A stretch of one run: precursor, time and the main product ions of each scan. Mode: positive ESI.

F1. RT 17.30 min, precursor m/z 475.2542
102.0557:130 120.0823:145 132.1014:263 185.0565:231 187.1440:410 197.1264:187 199.1789:143 201.1234:557 215.1388:999 228.1351:179 229.1162:196 231.0607:286 231.1686:225 242.1503:185 243.1345:623 244.1313:204 245.1825:147 263.1380:158

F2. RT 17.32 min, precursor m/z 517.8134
102.0547:493 120.0803:805 129.1010:251 132.0997:179 134.0463:161 173.1290:999 177.1074:172 201.0889:489 201.1249:949 215.1405:196 219.0968:380 225.1239:164 229.1550:137 243.1362:432 247.1258:201 263.1377:137 277.1192:214 283.1472:170

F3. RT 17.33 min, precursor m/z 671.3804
120.0797:62 227.1041:117 229.1544:130 245.0765:65 263.1382:428 264.1390:82 298.1705:55 323.1726:68 326.1713:186 415.2368:55 443.2494:999 444.2505:353 445.2597:69 455.2111:80 456.2071:58 526.2801:61 554.2809:152 555.2839:93

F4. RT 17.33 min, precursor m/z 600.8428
116.0709:501 120.0806:267 187.1104:263 201.1219:271 215.1401:247 229.1557:450 243.1352:279 263.1362:478 286.1754:999 297.1920:538 325.1840:239 358.1661:255 382.2126:310 444.2634:283 470.2643:243 472.2556:565 473.2625:271 535.2930:235

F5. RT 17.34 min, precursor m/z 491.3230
102.0547:395 104.0531:271 120.0818:579 166.0867:296 173.1281:296 200.1375:415 201.1238:810 203.1380:999 215.1384:493 217.0836:341 229.1170:904 243.1329:608 246.1451:325 262.1180:255 263.1392:390 279.1709:567 284.1239:801 364.1495:321

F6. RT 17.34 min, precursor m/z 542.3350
120.0813:238 129.1038:178 141.1030:410 159.0909:159 169.0972:437 197.1298:248 199.1083:250 201.1203:415 215.1380:245 227.1032:609 229.1159:212 229.1552:296 243.1334:301 298.1389:999 299.1425:191 340.1877:201 383.2265:170 471.2807:250

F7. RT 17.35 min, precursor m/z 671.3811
120.0807:106 201.1241:67 215.1416:80 227.1031:147 229.1160:77 229.1539:169 243.1304:73 263.1395:224 326.1698:270 343.2009:96 375.1989:71 425.2354:70 443.2503:999 444.2531:193 455.2100:137 460.2190:81 554.2812:256 555.2796:201

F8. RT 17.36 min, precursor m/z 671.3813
120.0807:166 166.0860:89 199.1068:220 201.1244:163 217.1565:100 227.1021:999 228.1057:170 229.1180:132 229.1533:111 243.1333:92 263.1394:382 326.1706:509 327.1709:170 328.1843:106 425.2374:103 441.2025:100 443.2474:848 444.2574:255

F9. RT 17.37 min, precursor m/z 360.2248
100.0386:190 110.0719:104 113.1078:121 115.0860:72 129.0999:92 132.1028:104 138.0918:237 141.1030:398 142.0899:94 156.1018:546 157.1083:92 158.0855:92 169.0907:96 183.1124:190 184.0964:215 201.1244:999 202.1251:101 243.1133:96

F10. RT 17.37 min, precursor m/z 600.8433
116.0715:999 120.0793:176 132.1014:249 201.1250:212 215.1385:411 229.1175:431 229.1546:242 286.1761:581 297.1880:392 325.1861:199 360.2132:256 361.2126:186 382.2105:232 430.7509:219 438.2296:219 441.2538:163 472.2550:193 473.2070:226

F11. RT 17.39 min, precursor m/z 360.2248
110.0714:55 113.1078:90 120.0805:118 128.0345:55 132.1028:100 133.0979:48 138.0909:175 141.1006:206 142.0862:63 156.1028:361 157.1032:46 159.0923:48 166.0862:75 167.0879:52 183.1127:200 184.0979:105 201.1232:999 202.1296:86

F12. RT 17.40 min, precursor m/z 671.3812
120.0797:214 136.0729:171 166.0856:205 199.1079:157 201.1225:224 215.1402:135 217.1512:137 227.1018:739 229.1561:292 233.1484:130 240.1366:121 245.0769:128 263.1384:522 286.1775:137 326.1715:643 443.2482:999 444.2540:153 455.2097:125

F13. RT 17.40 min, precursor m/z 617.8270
159.0778:123 173.0907:196 187.0706:385 188.0737:130 201.0885:248 201.1215:216 202.0836:148 229.1184:168 229.1541:253 230.0764:999 231.0764:123 276.1176:441 277.1156:123 315.1671:232 326.1365:137 343.1602:626 344.1670:125 387.2213:148

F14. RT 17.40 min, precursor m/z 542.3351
120.0798:636 129.1000:192 132.1030:235 136.0745:219 141.1003:370 159.0915:232 169.0966:367 183.1157:198 185.0952:192 199.1087:202 200.1392:282 201.1195:306 215.1402:437 227.1024:464 229.1548:999 298.1402:750 299.1408:282 340.1822:346

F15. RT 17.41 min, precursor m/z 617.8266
120.0804:135 132.1023:211 159.0784:122 184.0726:137 187.0704:261 197.1286:114 201.0865:116 201.1254:145 202.0822:193 219.0983:114 230.0770:999 231.0807:120 243.1341:168 258.1118:158 276.1193:415 315.1649:230 343.1618:767 347.1544:135

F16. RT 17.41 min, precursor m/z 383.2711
102.0553:64 115.0752:305 120.0804:114 128.1062:139 129.1023:68 132.1008:78 155.0892:76 158.1244:94 172.1117:66 197.1242:71 201.1249:82 245.0774:85 246.1667:75 254.1201:88 295.7128:69 304.2123:999 304.7127:349 316.1120:95

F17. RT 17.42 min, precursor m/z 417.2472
120.0807:81 132.1012:221 133.0612:49 133.1089:83 138.0939:72 141.1030:106 143.1181:226 156.1035:122 171.1130:112 173.1309:51 183.1107:125 184.0953:95 185.1319:51 189.1230:133 201.1236:999 202.1246:153 229.1193:159 312.1948:60

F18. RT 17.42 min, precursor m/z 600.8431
116.0696:999 120.0811:217 166.0845:225 201.1244:201 215.1382:244 229.1188:395 229.1549:488 243.1346:221 244.1277:205 286.1737:360 297.1931:217 325.1832:294 360.2132:252 382.2110:217 382.7138:267 444.2589:228 454.2667:256 472.2535:461

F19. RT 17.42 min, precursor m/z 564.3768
120.0805:183 129.1025:194 133.0859:999 136.0770:183 143.1171:186 159.0897:147 166.0867:119 169.0974:145 172.0602:175 173.1316:130 177.1098:265 185.0924:138 187.1063:207 201.1248:300 217.1195:500 219.0842:130 226.1586:136 304.1516:147

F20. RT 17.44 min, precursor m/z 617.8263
173.1275:185 184.0708:281 187.0709:381 201.0839:326 201.1232:146 202.0790:320 219.0962:218 229.1180:215 229.1550:171 230.0774:922 231.0807:201 258.1082:179 276.1188:618 315.1685:149 343.1605:999 344.1664:298 347.1569:146 486.2296:152

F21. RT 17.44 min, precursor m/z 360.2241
113.0691:78 120.0824:188 127.0130:82 129.0999:82 132.0769:70 132.1004:171 136.0766:70 138.0903:165 141.1037:108 156.1019:404 183.1117:155 184.0967:214 199.1827:74 201.1236:999 202.1253:72 229.1172:78 254.1518:70 308.2090:74

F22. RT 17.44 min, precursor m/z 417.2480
110.0738:59 112.0839:60 120.0814:111 130.0660:63 132.1010:167 136.0781:65 141.1031:151 143.1180:249 156.1024:145 157.1311:88 183.1109:102 185.1279:68 189.1213:111 201.1229:999 202.1283:96 203.1333:60 229.1236:71 240.1397:75

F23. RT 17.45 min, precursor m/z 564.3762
113.0710:298 120.0805:738 129.1025:264 132.1026:315 133.0854:999 136.0752:244 159.0900:274 166.0863:671 177.1127:471 183.1502:203 187.1057:237 201.1239:630 217.1199:532 243.1333:247 263.1343:196 282.1774:203 298.1754:224 329.1476:203

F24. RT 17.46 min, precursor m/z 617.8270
120.0800:147 159.0812:200 187.0726:376 201.0880:160 201.1226:435 202.0843:235 219.0975:182 229.1186:175 230.0770:999 230.1193:213 243.1292:194 258.1098:182 260.1606:166 276.1190:363 343.1617:833 344.1631:182 347.1575:166 372.1751:150

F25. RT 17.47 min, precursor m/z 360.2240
116.0699:182 120.0832:386 126.0143:145 126.0938:166 129.0670:195 130.0651:133 132.1026:162 138.0919:162 141.1035:456 156.1035:224 159.0895:220 169.1357:162 170.0592:170 183.1129:344 185.1077:220 186.0924:141 201.1237:999 202.1271:270

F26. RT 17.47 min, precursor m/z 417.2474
120.0803:300 129.1021:152 130.0664:138 132.1006:412 133.1048:149 141.1030:216 143.1181:199 156.1000:132 157.1342:283 166.0874:152 173.1278:209 184.1005:149 186.1233:189 189.1226:172 201.1235:999 202.1245:277 229.1202:196 312.1950:175

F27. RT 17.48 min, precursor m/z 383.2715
110.0729:57 113.0598:151 115.0752:119 116.1094:62 120.0824:101 124.1115:72 127.0772:120 128.1061:163 132.1029:63 136.0738:56 158.1167:56 166.0892:59 183.1195:63 201.1187:70 268.1358:59 304.2122:999 304.7123:470 305.2184:56

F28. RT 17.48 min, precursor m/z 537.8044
120.0800:118 136.0760:105 147.1131:72 201.1238:999 202.1259:78 215.1392:179 229.1186:326 229.1537:65 243.1343:302 259.0910:105 263.1382:74 279.1721:139 293.1120:91 295.1648:326 296.1725:116 389.1509:66 406.1978:128 536.2992:78

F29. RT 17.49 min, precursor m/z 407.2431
110.0708:159 120.0808:999 121.0859:197 128.1081:185 129.1041:220 130.0685:163 136.0760:363 155.0794:242 157.1334:768 159.0630:163 159.9683:159 166.0863:522 174.1155:155 177.1032:201 185.1280:220 197.0358:151 197.1259:140 215.1401:159

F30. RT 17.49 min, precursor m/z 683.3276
120.0803:254 189.0688:225 217.0815:413 229.1541:999 233.1647:368 235.0919:316 244.0936:247 261.1611:247 318.1093:316 318.1810:828 319.1168:204 319.1885:230 327.1296:558 345.1419:548 369.1734:178 373.2228:273 421.2319:223 440.2148:247

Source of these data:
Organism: Homo sapiens
Instrument: maXis
Run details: clinical group: cystic fibrosis; method: maXis instrument, HPLC; material: sputum
Project: CF sputum HPLC CF v non-CF maxis
